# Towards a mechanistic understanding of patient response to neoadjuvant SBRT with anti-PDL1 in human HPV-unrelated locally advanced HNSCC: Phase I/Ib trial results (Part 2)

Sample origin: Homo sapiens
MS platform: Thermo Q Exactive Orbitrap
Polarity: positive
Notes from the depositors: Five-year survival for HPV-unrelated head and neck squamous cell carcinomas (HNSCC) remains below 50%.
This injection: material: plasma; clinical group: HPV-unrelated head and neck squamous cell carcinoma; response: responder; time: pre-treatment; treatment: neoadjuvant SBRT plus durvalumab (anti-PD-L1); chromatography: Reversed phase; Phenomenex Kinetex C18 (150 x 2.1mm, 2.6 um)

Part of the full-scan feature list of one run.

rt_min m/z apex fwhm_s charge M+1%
1.88 133.076 2.1e5 2 - -
1.88 195.519 2.0e5 1 - -
1.88 850.468 1.8e5 1 - -
1.88 218.030 1.6e5 2 - -
1.88 303.180 1.3e5 1 - -
1.88 295.648 1.2e5 3 - -
1.88 99.055 1.0e5 2 - -
1.88 675.542 7.3e4 7 - -
1.88 148.087 5.4e4 1 - -
1.88 184.073 3.8e5 5 - -
1.88 208.073 3.8e5 2 - -
1.88 771.374 2.0e5 1 - -
1.88 327.216 2.0e5 3 - -
1.88 403.159 1.8e5 1 - -
1.88 189.980 1.2e5 3 - -
1.88 521.342 1.1e5 8 - -
1.88 523.299 1.0e5 3 - -
1.88 125.000 1.0e5 5 - -
1.88 353.136 8.3e4 2 - -
1.88 89.008 7.7e4 7 - -
1.88 558.260 7.1e4 3 - -
1.88 237.020 6.5e4 2 - -
1.88 177.951 5.9e4 5 - -
1.89 112.520 2.2e5 4 - -
1.89 340.248 1.7e5 2 - -
1.89 306.152 1.6e5 4 - -
1.89 98.014 1.4e5 3 - -
1.89 301.164 1.2e5 1 - -
1.89 239.127 1.2e5 4 - -
1.89 195.020 1.1e5 2 - -
1.89 104.107 1.1e5 3 - -
1.89 209.013 1.0e5 8 - -
1.89 734.568 1.0e5 10 - -
1.89 104.105 9.1e4 5 - -
1.89 207.101 8.6e4 3 - -
1.89 182.022 7.9e4 2 - -
1.89 100.513 7.8e4 4 - -
1.89 89.068 7.3e4 3 - -
1.89 195.102 7.1e4 2 - -
1.89 217.979 1.8e5 4 - -
1.89 247.154 1.2e5 2 - -
1.89 330.263 1.2e5 1 - -
1.89 599.262 1.2e5 3 1 53
1.89 224.012 6.1e4 2 - -
1.89 185.007 4.0e4 4 - -
1.90 318.657 2.6e5 3 - -
1.90 208.015 1.9e5 10 - -
1.90 172.956 1.1e5 4 - -
1.90 590.233 1.1e5 2 - -
1.90 115.087 1.1e5 1 - -
1.90 213.983 1.1e5 3 - -
1.90 176.952 9.9e4 4 - -
1.90 598.264 9.0e4 4 - -
1.90 336.238 7.5e4 1 - -
1.90 108.067 6.9e4 4 - -
1.90 400.763 5.9e4 6 - -
1.90 299.269 5.3e4 1 - -
1.90 136.112 4.1e4 5 - -
1.90 101.071 4.3e5 10 - -
1.90 301.284 4.2e5 1 - -
1.90 313.161 3.2e5 2 - -
1.90 524.299 3.1e5 3 2 97
1.90 215.983 3.0e5 6 - -
1.90 525.374 2.7e5 9 - -
1.90 643.380 2.7e5 2 - -
1.90 886.528 2.7e5 2 - -
1.90 626.353 2.6e5 2 1 52
1.90 308.206 2.4e5 2 - -
1.90 908.509 2.4e5 2 - -
1.90 478.332 1.6e5 2 1 40
1.90 429.152 1.5e5 2 - -
1.90 362.116 1.5e5 1 - -
1.90 185.115 1.4e5 2 - -
1.90 121.966 1.3e5 9 - -
1.90 318.300 1.3e5 1 - -
1.90 589.234 1.2e5 3 - -
1.90 271.274 1.1e5 1 - -
1.90 264.268 1.1e5 1 - -
1.90 588.235 1.1e5 4 - -
1.90 130.086 9.5e4 6 - -
1.90 180.159 9.2e4 1 - -
1.90 386.289 9.2e4 2 - -
1.90 136.062 8.7e4 4 - -
1.90 756.553 8.1e4 7 - -
1.90 139.112 7.2e4 3 - -
1.90 98.079 7.2e4 7 - -
1.90 182.018 7.0e4 2 - -
1.90 161.096 5.3e4 2 - -
1.90 280.162 4.3e4 4 - -
1.90 502.347 4.2e4 2 - -
1.91 302.214 3.4e5 1 - -
1.91 538.147 3.1e5 1 1 38
1.91 290.268 2.6e5 2 - -
1.91 363.217 2.2e5 2 - -
1.91 240.159 9.6e4 1 - -
1.91 285.290 9.4e4 2 - -
1.91 305.159 8.6e4 1 - -
1.91 205.122 7.4e4 2 - -
1.91 219.976 5.2e4 5 - -
1.92 183.078 4.4e5 2 - -
1.92 738.390 3.3e5 1 - -
1.92 456.316 2.2e5 1 - -
1.92 412.290 2.0e5 2 - -
1.92 105.042 1.7e5 8 - -
1.92 415.104 1.7e5 1 - -
1.92 500.342 1.7e5 1 - -
1.92 69.070 1.5e5 2 - -
1.92 731.605 1.4e5 8 - -
1.92 410.102 1.3e5 1 - -
1.92 368.265 1.2e5 1 - -
1.92 544.369 1.2e5 2 - -
1.92 229.569 7.3e4 1 - -
1.92 730.593 7.0e4 7 - -
1.92 153.127 5.9e4 3 - -
1.92 690.562 5.6e4 5 - -
1.92 281.138 5.0e4 3 - -
1.92 135.080 4.2e4 4 - -
1.92 856.517 4.3e5 2 1 50
1.92 158.998 3.4e5 6 - -
1.92 701.559 3.2e5 7 1 52
1.92 419.100 3.0e5 2 - -
1.92 291.179 2.8e5 2 - -
1.92 142.123 2.8e5 1 - -
1.92 160.996 1.8e5 5 - -
1.92 399.141 1.7e5 2 - -
1.92 422.099 1.4e5 2 - -
1.92 904.515 1.4e5 1 - -
1.92 129.127 1.3e5 2 - -
1.92 785.652 9.6e4 7 - -
1.92 325.164 9.4e4 1 - -
1.92 272.258 9.0e4 1 - -
1.92 768.588 8.5e4 5 - -
1.92 267.135 8.5e4 2 - -
1.92 123.964 8.5e4 3 - -
1.92 526.377 8.3e4 4 - -
1.92 263.185 8.0e4 1 - -
1.92 129.958 8.0e4 2 - -
1.92 812.609 6.9e4 2 - -
1.92 71.072 6.7e4 4 - -
1.92 132.056 6.6e4 6 - -
1.92 102.074 3.2e4 2 - -
1.93 368.279 2.8e5 2 - -
1.93 356.279 2.5e5 1 - -
1.93 131.962 9.8e4 5 - -
1.93 200.164 8.4e4 2 - -
1.93 269.138 5.9e4 2 - -
1.93 137.096 5.5e4 2 - -
1.93 466.328 3.8e4 5 - -
1.94 226.180 4.3e5 2 1 18
1.94 784.584 4.1e5 6 1 55
1.94 782.569 4.0e5 9 - -
1.94 381.167 3.1e5 2 - -
1.94 244.190 2.8e5 2 - -
1.94 807.572 1.6e5 7 - -
1.94 729.590 1.5e5 6 - -
1.94 398.193 1.5e5 2 - -
1.94 223.133 1.3e5 2 - -
1.94 255.206 1.1e5 2 - -
1.94 251.127 1.1e5 2 - -
1.94 310.154 1.1e5 2 - -
1.94 155.107 8.9e4 2 - -
1.94 310.654 7.7e4 3 - -
1.94 462.196 7.2e4 2 - -
1.94 362.216 5.3e4 1 - -
1.94 794.605 4.7e4 6 - -
1.94 343.787 4.5e4 5 - -
1.94 198.185 4.0e4 2 - -
1.94 401.763 3.4e4 4 - -
1.94 544.337 3.3e5 3 1 27
1.94 290.139 1.5e5 3 - -
1.94 809.587 1.4e5 9 - -
1.94 289.640 1.1e5 3 - -
1.94 732.554 1.1e5 3 - -
1.94 537.806 9.2e4 3 - -
1.94 732.608 8.3e4 5 - -
1.94 764.522 8.0e4 4 - -
1.94 214.253 7.7e4 1 - -
1.94 347.206 6.4e4 2 - -
1.94 814.686 5.6e4 7 - -
1.94 706.588 5.4e4 2 - -
1.94 742.573 5.4e4 3 1 54
1.94 769.594 4.9e4 3 - -
1.94 398.274 3.8e4 2 - -
1.95 810.599 3.0e5 6 1 49
1.95 536.269 2.7e5 2 - -
1.95 330.246 9.9e4 1 - -
1.95 766.573 7.5e4 6 - -
1.95 181.122 6.6e4 3 - -
1.95 646.436 6.3e4 1 - -
1.95 392.227 5.6e4 1 - -
1.95 235.132 5.3e4 2 - -
1.95 394.295 4.8e4 2 - -
1.95 145.127 4.8e4 3 - -
1.95 228.268 4.8e4 3 - -
1.95 135.117 4.0e4 2 - -
1.95 265.143 3.8e4 2 - -
1.95 253.143 3.7e4 2 - -
1.95 338.341 3.5e4 2 - -
1.95 163.112 3.3e4 3 - -
1.95 197.153 2.7e4 2 - -
1.95 676.545 2.7e4 4 - -
1.96 269.258 4.1e5 1 1 15
1.96 370.295 3.9e5 1 1 28
1.96 806.569 2.6e5 13 - -
1.96 273.169 2.3e5 2 1 26
1.96 914.559 2.1e5 1 - -
1.96 475.146 1.7e5 1 - -
1.96 476.144 1.7e5 2 - -
1.96 689.559 1.4e5 6 - -
1.96 186.131 1.4e5 10 - -
1.96 457.182 1.2e5 1 - -
1.96 343.285 1.1e5 4 - -
1.96 258.590 1.1e5 2 2 47
1.96 859.429 1.0e5 1 - -
1.96 177.091 9.9e4 1 - -
1.96 558.384 9.7e4 1 - -
1.96 813.682 9.1e4 9 - -
1.96 259.588 7.5e4 1 - -
1.96 936.541 6.8e4 2 1 59
1.96 812.671 5.9e4 6 - -
1.96 352.291 5.4e4 3 - -
1.96 227.200 4.2e4 3 - -
1.96 92.037 3.4e4 3 - -
1.96 799.669 3.4e4 2 - -
1.96 768.554 3.0e4 4 - -
1.96 275.148 1.1e5 2 - -
1.96 470.332 8.0e4 2 - -
1.96 256.190 4.8e4 1 - -
1.97 275.185 1.8e5 2 - -
1.97 297.131 4.4e4 1 - -
1.97 143.981 2.4e4 3 - -
1.97 257.174 1.9e5 2 - -
1.97 181.086 9.2e4 1 - -
1.97 223.096 7.7e4 2 - -
1.97 426.305 7.0e4 2 - -
1.97 297.167 4.4e4 1 - -
1.98 808.584 3.5e5 8 - -
1.98 783.572 2.5e5 7 - -
1.98 594.311 1.5e5 1 - -
1.98 214.180 9.4e4 2 - -
1.98 213.196 7.0e4 2 - -
1.98 599.266 6.9e4 2 - -
1.98 300.289 6.8e4 1 - -
1.98 240.231 6.7e4 1 - -
1.98 193.122 6.2e4 3 - -
1.98 382.280 4.1e4 1 - -
1.98 733.557 3.9e4 4 - -
1.98 205.122 3.7e4 1 - -
1.98 209.153 3.4e4 1 - -
1.98 772.584 3.0e4 3 - -
1.98 767.578 2.7e4 3 - -
1.98 765.526 2.3e4 4 - -
1.98 144.942 2.2e4 4 - -
1.98 133.063 2.1e4 2 - -
1.98 792.588 2.0e4 3 - -
1.98 83.082 1.9e4 2 - -
1.98 342.277 1.7e4 3 - -
1.98 268.263 1.4e4 2 - -
1.98 227.164 3.7e4 2 - -
1.98 294.227 2.3e4 3 - -
1.98 790.620 1.9e4 3 - -
1.98 450.269 1.7e4 2 - -
1.99 423.288 3.3e4 1 - -
1.99 133.101 1.7e4 1 - -
2.00 547.274 3.2e5 1 1 28
2.00 304.299 3.1e5 1 1 23
2.00 480.344 1.7e5 2 1 25
2.00 156.138 1.1e5 2 - -
2.00 258.279 7.4e4 2 - -
2.00 725.556 4.2e4 9 - -
2.00 499.250 4.1e4 1 - -
2.00 228.957 1.5e4 4 - -
2.00 814.629 1.2e4 3 - -
2.00 331.247 1.2e5 1 1 18
2.00 295.226 1.0e5 2 1 20
2.00 398.326 8.4e4 1 - -
2.00 353.229 4.6e4 2 - -
2.00 572.399 2.3e4 2 - -
2.00 724.527 2.0e4 4 - -
2.01 313.237 2.0e5 2 1 18
2.01 420.258 3.2e4 1 - -
2.01 133.530 1.8e4 2 - -
2.01 163.112 1.6e4 2 - -
2.01 80.948 1.4e4 3 - -
2.01 86.096 1.4e4 4 - -
2.01 352.792 7.5e3 3 - -
2.01 424.341 1.1e5 2 - -
2.01 272.258 4.4e4 1 - -
2.02 429.247 2.1e5 1 1 20
2.02 139.988 1.3e5 3 1 18
2.02 492.316 6.9e4 2 1 26
2.02 256.299 4.4e4 2 - -
2.02 136.022 2.1e4 3 - -
2.02 484.347 1.4e4 1 - -
2.03 622.342 1.7e5 1 1 28
2.03 384.097 1.2e5 1 - -
2.03 627.298 1.1e5 2 1 33
2.03 379.141 1.0e5 1 - -
2.03 316.109 2.7e4 1 - -
2.03 407.172 1.7e4 1 - -
2.03 813.616 1.2e4 5 - -
2.03 228.195 2.6e5 2 1 16
2.03 548.370 2.6e4 3 1 44
2.03 250.177 2.1e4 2 - -
2.04 597.287 3.3e5 2 1 30
2.04 575.305 2.7e5 2 1 35
2.04 526.263 6.2e4 2 - -
2.04 463.231 4.5e4 1 - -
2.04 91.006 1.8e4 2 - -
2.04 233.110 1.5e4 1 - -
2.04 795.608 1.2e4 3 - -
2.04 770.602 8.5e3 4 - -
2.04 400.341 1.7e5 2 1 26
2.04 432.310 4.7e4 2 1 26
2.04 451.323 2.2e4 3 - -
2.04 467.347 1.9e4 2 - -
2.04 745.557 1.1e4 3 - -
2.04 740.522 1.0e4 5 - -
2.04 815.692 8.2e3 5 - -
2.04 725.529 4.7e3 2 - -
2.05 279.093 8.3e4 2 - -
2.05 332.330 6.8e4 2 1 33
2.05 510.354 4.9e4 3 1 38
2.05 283.237 2.2e4 2 - -
2.05 834.599 2.1e4 7 - -
2.05 414.299 1.8e4 2 - -
2.05 104.107 1.8e4 2 - -
2.05 378.240 1.7e4 2 - -
2.05 472.302 1.2e4 2 - -
2.05 829.554 1.1e4 6 - -
2.05 751.545 8.2e3 6 - -
2.05 112.519 7.5e3 2 - -
2.05 849.524 5.7e3 3 - -
2.05 783.632 4.7e3 4 - -
2.06 426.357 2.1e5 2 - -
2.06 745.592 7.3e3 4 - -
2.06 733.613 6.8e3 3 - -
2.06 831.570 6.5e3 3 - -
2.06 540.365 6.3e3 2 - -
2.06 872.521 7.2e3 8 - -
2.06 277.200 6.0e3 3 - -
2.07 450.320 6.6e4 3 - -
2.07 251.127 5.5e4 2 - -
2.07 331.247 3.1e4 2 - -
2.07 615.336 2.3e4 2 - -
2.07 209.117 1.9e4 1 - -
2.07 832.582 1.8e4 11 1 50
2.07 305.222 1.6e4 2 - -
2.08 650.374 1.4e5 2 1 26
2.08 655.329 7.7e4 2 1 35
2.08 848.520 1.3e4 9 - -
2.08 769.557 6.3e3 4 - -
2.08 778.422 2.8e4 2 - -
2.08 326.378 1.5e4 2 - -
2.08 870.499 5.6e3 6 - -
2.09 225.196 3.7e4 2 - -
2.09 194.154 1.1e4 2 - -
2.10 158.154 1.6e5 2 - -
2.10 371.326 3.6e4 2 - -
2.10 284.330 1.6e4 7 - -
2.10 209.153 6.7e4 2 - -
2.10 387.192 2.1e4 1 - -
2.10 241.227 1.1e4 2 - -
2.10 824.503 8.2e3 8 - -
2.10 160.001 6.8e3 2 - -
2.10 794.568 5.6e3 6 - -
2.11 432.237 1.0e5 2 1 27
2.11 299.182 7.4e3 2 - -
2.12 286.143 5.1e4 2 - -
2.12 122.096 6.2e3 3 - -
2.12 113.071 7.7e4 2 - -
2.12 81.045 6.1e4 2 - -
2.12 678.405 4.5e4 2 - -
2.12 683.360 4.0e4 2 - -
2.12 806.453 3.0e4 2 - -
2.12 822.499 1.0e4 7 - -
2.12 74.060 9.7e3 6 - -
2.12 146.929 6.8e3 2 - -
2.14 197.165 2.0e5 2 - -
2.14 281.138 2.6e4 3 - -
2.14 844.489 1.9e4 8 - -
2.14 135.080 1.3e4 3 - -
2.14 300.289 8.6e3 2 - -
2.15 437.192 1.7e5 2 1 22
2.15 432.237 9.1e4 2 1 31
2.15 460.269 3.3e4 2 - -
2.15 119.085 3.2e4 1 - -
2.15 820.490 2.6e4 15 1 42
2.15 299.148 1.4e4 2 - -
2.15 846.493 1.3e4 2 - -
2.15 252.909 7.4e3 4 - -
2.15 254.907 6.2e3 3 - -
2.15 106.045 5.4e3 6 - -
2.16 212.201 7.2e4 2 - -
2.17 418.243 3.5e5 2 - -
2.17 423.198 2.3e5 2 - -
2.17 401.216 1.2e5 2 - -
2.17 446.274 5.1e4 1 - -
2.17 453.166 2.0e4 3 - -
2.17 104.107 9.2e3 3 - -
